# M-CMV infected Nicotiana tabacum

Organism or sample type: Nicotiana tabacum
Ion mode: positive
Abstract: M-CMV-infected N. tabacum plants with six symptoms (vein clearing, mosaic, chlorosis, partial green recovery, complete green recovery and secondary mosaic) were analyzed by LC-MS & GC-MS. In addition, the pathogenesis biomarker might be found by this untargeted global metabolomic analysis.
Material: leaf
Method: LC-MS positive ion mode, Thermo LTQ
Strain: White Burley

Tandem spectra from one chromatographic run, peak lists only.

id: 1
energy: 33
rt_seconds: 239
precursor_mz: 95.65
mz_values: [95.81, 94.84]
intensity_values: [999, 665]

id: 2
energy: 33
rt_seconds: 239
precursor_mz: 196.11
mz_values: [150.12, 163.83, 162.94, 149.24, 181.71, 177.17, 151.13]
intensity_values: [999, 301, 227, 84, 15, 12, 10]

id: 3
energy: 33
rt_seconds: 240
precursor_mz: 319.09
mz_values: [176.12, 301.29, 300.45, 144.03, 226.30, 302.41, 290.66, 287.23, 288.44, 299.73, 304.74, 291.38, 256.23, 274.29, 261.50, 272.56, 273.37, 220.17, 258.51, 276.25, 275.36, 177.34, 281.92, 286.40, 283.28, 106.19, 257.81, 254.49, 262.45, 187.23, 144.85, 236.24, 119.15, 218.95, 122.99, 251.01]
intensity_values: [999, 324, 248, 230, 197, 92, 89, 81, 68, 63, 61, 57, 54, 54, 46, 45, 43, 41, 39, 37, 36, 33, 32, 31, 30, 29, 27, 27, 27, 26, 24, 24, 21, 21, 21, 19]

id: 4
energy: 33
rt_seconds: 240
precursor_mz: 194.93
mz_values: [162.91]
intensity_values: [999]

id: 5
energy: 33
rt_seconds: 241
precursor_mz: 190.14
mz_values: [172.86, 155.11]
intensity_values: [999, 56]

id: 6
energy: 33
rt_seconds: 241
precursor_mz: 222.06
mz_values: [191.07, 203.14, 204.20, 205.11, 189.84, 177.16, 207.10, 192.84, 193.90, 175.06, 189.02, 165.02, 178.22, 179.14, 161.05, 90.92, 118.00, 185.07, 149.08, 119.01, 176.14, 171.09, 209.03, 162.96, 187.03, 170.06, 147.08, 206.02, 132.05, 180.12, 153.13, 88.03, 152.01, 128.13, 162.19, 195.04]
intensity_values: [999, 681, 680, 443, 268, 265, 261, 229, 215, 178, 160, 147, 127, 116, 111, 106, 106, 105, 89, 85, 84, 82, 81, 79, 76, 71, 71, 69, 65, 62, 57, 54, 51, 50, 50, 49]

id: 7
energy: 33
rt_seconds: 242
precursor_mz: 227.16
mz_values: [195.06, 209.09, 180.09, 181.17, 208.47, 196.21, 210.05, 179.01, 152.13, 191.14]
intensity_values: [999, 782, 262, 37, 35, 34, 34, 27, 22, 11]

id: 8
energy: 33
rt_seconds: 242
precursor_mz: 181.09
mz_values: [134.06, 132.96, 135.05, 163.08, 162.17, 148.99, 164.13, 160.97, 136.06]
intensity_values: [999, 663, 214, 138, 47, 28, 24, 19, 15]

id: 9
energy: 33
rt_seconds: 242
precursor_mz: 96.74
mz_values: [95.94, 96.94]
intensity_values: [999, 887]

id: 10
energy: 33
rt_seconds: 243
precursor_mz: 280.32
mz_values: [204.81, 104.90, 148.92, 176.04, 205.97, 204.07, 102.81, 105.82, 150.03, 223.25, 177.20, 222.61, 261.30]
intensity_values: [999, 717, 466, 249, 144, 94, 65, 60, 55, 32, 32, 15, 10]

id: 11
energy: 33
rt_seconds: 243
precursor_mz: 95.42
mz_values: [95.92, 94.92]
intensity_values: [999, 846]

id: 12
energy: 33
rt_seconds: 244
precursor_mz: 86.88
mz_values: [86.98, 85.97]
intensity_values: [999, 686]

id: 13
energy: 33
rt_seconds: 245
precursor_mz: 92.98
mz_values: [92.87, 74.73, 60.86]
intensity_values: [999, 14, 10]

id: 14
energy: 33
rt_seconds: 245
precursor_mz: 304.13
mz_values: [286.84, 199.21, 285.52, 198.59, 111.06, 271.12]
intensity_values: [999, 165, 66, 24, 19, 13]

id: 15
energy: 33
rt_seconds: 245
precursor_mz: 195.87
mz_values: [163.98, 163.14, 133.98, 177.98, 177.00, 181.91, 135.04, 179.07, 149.10, 167.28, 181.03, 150.13]
intensity_values: [999, 519, 59, 49, 47, 40, 34, 29, 18, 17, 15, 12]

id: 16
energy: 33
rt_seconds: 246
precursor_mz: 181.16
mz_values: [163.05, 134.09, 132.99, 135.03, 125.07, 148.92, 164.11, 161.12]
intensity_values: [999, 431, 276, 110, 27, 19, 17, 10]

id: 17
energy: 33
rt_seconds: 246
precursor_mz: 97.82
mz_values: [97.91, 68.81, 54.84, 94.86]
intensity_values: [999, 24, 15, 8]

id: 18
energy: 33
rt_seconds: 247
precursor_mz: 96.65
mz_values: [96.84, 94.87, 68.92]
intensity_values: [999, 10, 5]

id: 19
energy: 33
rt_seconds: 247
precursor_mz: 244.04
mz_values: [226.89]
intensity_values: [999]

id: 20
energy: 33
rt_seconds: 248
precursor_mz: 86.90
mz_values: [86.89, 68.99]
intensity_values: [999, 9]

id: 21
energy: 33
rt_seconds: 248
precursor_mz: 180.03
mz_values: [163.00, 133.02, 134.08, 131.99, 162.15, 135.05, 161.09, 150.88, 147.90, 180.06, 146.93, 152.10, 137.13, 95.02, 166.04]
intensity_values: [999, 793, 609, 204, 144, 93, 89, 78, 55, 54, 45, 29, 14, 13, 10]

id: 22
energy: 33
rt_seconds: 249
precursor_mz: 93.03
mz_values: [93.05, 60.81, 91.23, 59.76, 73.89]
intensity_values: [999, 28, 19, 12, 9]

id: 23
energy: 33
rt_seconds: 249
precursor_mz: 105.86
mz_values: [105.90, 87.89, 86.95, 59.95, 89.04, 76.95]
intensity_values: [999, 48, 36, 24, 17, 13]

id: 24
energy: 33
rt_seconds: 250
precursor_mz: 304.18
mz_values: [286.75, 199.03, 285.21, 258.31, 110.95, 257.21, 260.17, 269.37]
intensity_values: [999, 175, 66, 14, 14, 12, 12, 10]

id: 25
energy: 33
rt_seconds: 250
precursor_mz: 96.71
mz_values: [96.94, 68.93]
intensity_values: [999, 7]

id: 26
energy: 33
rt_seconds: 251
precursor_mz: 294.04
mz_values: [276.99]
intensity_values: [999]

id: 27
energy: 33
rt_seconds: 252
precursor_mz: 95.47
mz_values: [95.86, 94.95]
intensity_values: [999, 640]

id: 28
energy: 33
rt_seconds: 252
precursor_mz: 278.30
mz_values: [233.16, 234.26, 116.91, 90.85, 104.96, 191.05, 155.06, 179.10, 192.17, 205.18, 218.01, 83.87, 140.98, 118.03, 207.25, 156.07, 91.99]
intensity_values: [999, 173, 173, 139, 136, 105, 98, 21, 16, 16, 16, 15, 14, 14, 13, 11, 11]

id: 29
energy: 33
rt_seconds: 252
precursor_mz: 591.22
mz_values: [278.25, 233.20]
intensity_values: [999, 31]

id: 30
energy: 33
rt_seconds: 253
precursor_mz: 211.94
mz_values: [195.18, 194.09, 193.05, 179.04, 164.95, 174.99, 149.09, 180.09, 182.08, 169.04, 167.10, 180.93, 201.16, 152.08, 183.11, 151.15, 168.10]
intensity_values: [999, 151, 90, 36, 31, 24, 22, 19, 12, 11, 11, 11, 11, 11, 10, 10, 10]

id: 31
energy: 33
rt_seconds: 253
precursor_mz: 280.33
mz_values: [234.11, 233.30, 204.93, 90.85, 117.02, 235.21, 104.89, 118.07, 192.10, 156.15, 105.87, 149.06, 91.99, 155.01, 191.26, 204.32, 206.09, 179.16, 219.20, 83.91, 180.16, 193.25, 208.17]
intensity_values: [999, 206, 148, 117, 105, 104, 102, 92, 92, 70, 69, 67, 54, 46, 40, 34, 27, 16, 15, 15, 14, 13, 12]

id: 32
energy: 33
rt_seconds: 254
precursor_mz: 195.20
mz_values: [133.98, 134.94]
intensity_values: [999, 240]

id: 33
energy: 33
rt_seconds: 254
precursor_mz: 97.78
mz_values: [97.92, 55.00, 68.87]
intensity_values: [999, 25, 18]

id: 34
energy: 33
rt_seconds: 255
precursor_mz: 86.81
mz_values: [86.85, 68.93]
intensity_values: [999, 8]

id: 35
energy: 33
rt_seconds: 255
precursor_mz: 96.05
mz_values: [95.87, 94.96]
intensity_values: [999, 558]

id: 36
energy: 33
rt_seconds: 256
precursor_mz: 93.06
mz_values: [92.88, 60.83, 74.97, 73.95, 90.90, 63.91]
intensity_values: [999, 116, 32, 17, 14, 5]

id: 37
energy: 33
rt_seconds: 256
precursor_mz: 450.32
mz_values: [433.31]
intensity_values: [999]

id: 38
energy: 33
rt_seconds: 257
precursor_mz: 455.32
mz_values: [327.33, 411.38, 437.34, 367.22, 385.36, 328.32, 311.25, 410.66, 436.35, 412.29, 238.99, 257.27, 419.23, 373.43, 382.24, 368.42, 397.50, 424.05, 323.48, 355.67, 309.12, 357.37, 446.38, 293.33, 258.45, 248.38, 430.93, 370.12, 417.15, 226.20, 335.54, 282.84, 413.64, 244.89, 433.37, 229.02]
intensity_values: [999, 396, 165, 146, 130, 129, 106, 97, 75, 68, 57, 52, 45, 42, 39, 38, 37, 35, 28, 25, 25, 23, 23, 22, 19, 18, 18, 18, 18, 17, 16, 16, 15, 15, 14, 13]

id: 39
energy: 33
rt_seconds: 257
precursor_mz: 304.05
mz_values: [286.77, 199.21, 285.31, 198.58, 111.07, 284.64, 269.22, 271.47, 257.19]
intensity_values: [999, 182, 65, 32, 27, 18, 11, 11, 10]

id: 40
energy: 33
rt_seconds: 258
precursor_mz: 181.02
mz_values: [134.00, 132.97, 163.02, 135.05, 148.95, 132.05, 161.89, 164.04, 160.85]
intensity_values: [999, 653, 271, 198, 39, 37, 36, 25, 21]
